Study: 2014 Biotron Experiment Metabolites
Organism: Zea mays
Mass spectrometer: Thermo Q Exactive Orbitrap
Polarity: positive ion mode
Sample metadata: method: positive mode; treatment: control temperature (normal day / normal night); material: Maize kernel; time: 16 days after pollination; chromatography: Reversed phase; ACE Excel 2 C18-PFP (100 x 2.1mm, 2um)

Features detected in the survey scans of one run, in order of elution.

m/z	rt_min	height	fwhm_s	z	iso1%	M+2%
224.126	7.84	6.9e4	6	-	-	-
355.149	7.86	3.4e5	5	1	22	-
295.129	7.86	2.3e5	4	1	9	-
237.551	7.86	1.5e5	3	-	-	-
261.576	7.86	1.5e5	6	-	-	-
217.038	7.86	1.4e5	4	-	-	-
320.113	7.86	1.3e5	6	-	-	-
422.077	7.86	7.7e4	4	-	-	-
337.116	7.86	6.0e4	4	-	-	-
519.149	7.87	6.0e5	3	2	42	-
298.065	7.87	5.0e5	5	2	38	-
500.175	7.87	3.9e5	5	1	34	-
176.071	7.87	3.8e5	5	-	-	-
282.091	7.87	3.7e5	5	2	49	-
438.124	7.87	2.4e5	3	-	-	-
102.008	7.87	2.4e5	9	-	-	-
299.066	7.87	2.3e5	5	2	24	-
584.129	7.87	2.1e5	6	-	-	-
639.239	7.87	1.9e5	4	-	-	-
538.132	7.87	1.7e5	4	1	26	-
318.555	7.87	1.4e5	5	2	38	-
292.075	7.87	1.3e5	4	-	-	-
544.139	7.87	1.1e5	4	-	-	-
299.083	7.87	9.6e4	5	-	-	-
300.063	7.87	9.5e4	5	-	-	-
590.147	7.87	8.5e4	4	-	-	-
311.541	7.87	8.4e4	4	-	-	-
310.592	7.87	7.6e4	5	-	-	-
499.168	7.87	7.5e4	4	-	-	-
111.117	7.87	6.8e4	6	-	-	-
271.562	7.87	6.1e4	3	-	-	-
276.554	7.87	5.8e4	4	-	-	-
545.235	7.87	5.3e4	4	-	-	-
340.041	7.87	5.2e4	4	-	-	-
278.570	7.87	5.1e4	4	-	-	-
332.055	7.88	1.2e5	5	-	-	-
385.111	7.89	2.3e5	4	-	-	-
201.076	7.89	1.6e5	5	-	-	-
380.156	7.89	5.1e4	3	-	-	-
221.555	7.90	1.6e5	5	-	-	-
242.069	7.90	1.5e5	4	-	-	-
504.145	7.90	1.0e5	4	-	-	-
149.060	7.90	9.7e4	7	-	-	-
262.546	7.90	8.3e4	4	-	-	-
609.228	7.90	7.6e4	4	-	-	-
470.167	7.92	3.7e5	5	1	25	-
487.192	7.92	3.5e5	6	1	21	-
275.073	7.92	3.2e5	8	2	29	-
283.059	7.92	1.6e5	6	2	21	-
267.085	7.92	8.2e4	7	-	-	-
508.121	7.92	7.2e4	4	-	-	-
380.134	7.92	6.1e4	4	-	-	-
180.102	7.93	5.1e5	7	1	11	-
125.060	7.93	6.8e4	21	-	-	-
225.075	7.93	6.6e4	4	-	-	-
239.125	7.93	6.0e4	8	-	-	-
404.216	7.94	8.4e4	4	-	-	-
133.047	7.94	5.5e4	11	-	-	-
303.111	7.94	4.9e4	4	-	-	-
147.044	7.95	4.8e4	4	-	-	-
432.281	7.96	1.7e5	4	1	23	-
193.537	7.96	1.1e5	5	-	-	-
329.074	7.96	8.4e4	4	-	-	-
460.312	7.96	6.9e4	4	-	-	-
192.066	7.98	2.9e5	5	-	-	-
158.096	7.98	2.7e5	10	1	16	-
307.093	7.98	2.4e5	5	-	-	-
437.237	7.98	2.3e5	4	1	22	-
217.050	7.98	2.1e5	4	2	29	-
141.044	7.98	1.2e5	6	-	-	-
214.050	7.98	8.1e4	4	-	-	-
153.033	7.98	7.3e4	79	-	-	-
392.074	7.98	5.8e4	5	-	-	-
371.144	7.98	5.6e4	4	-	-	-
73.532	7.99	2.4e5	9	-	-	-
90.507	7.99	2.3e5	16	-	-	-
295.586	7.99	1.0e5	4	-	-	-
235.962	7.99	8.0e4	33	-	-	-
142.505	7.99	6.5e4	23	-	-	-
112.112	7.99	5.2e4	45	-	-	-
132.036	7.99	5.0e4	9	-	-	-
116.525	7.99	4.9e4	39	-	-	-
70.013	8.00	6.2e5	7	-	-	-
194.176	8.00	3.7e5	9	1	12	-
83.518	8.00	1.9e5	9	-	-	-
166.144	8.00	1.2e5	7	-	-	-
180.071	8.00	9.0e4	4	-	-	-
83.063	8.00	8.8e4	18	-	-	-
217.107	8.00	8.0e4	7	-	-	-
319.151	8.00	7.7e4	4	-	-	-
223.012	8.00	7.5e4	118	-	-	-
223.094	8.00	7.0e4	23	-	-	-
199.996	8.01	1.3e5	91	-	-	-
195.088	8.01	1.0e5	4	-	-	-
103.075	8.01	9.2e4	8	-	-	-
122.521	8.01	7.9e4	15	-	-	-
257.100	8.01	7.1e4	5	-	-	-
181.086	8.01	6.1e4	6	-	-	-
238.142	8.01	6.0e4	6	-	-	-
295.165	8.01	5.0e4	3	-	-	-
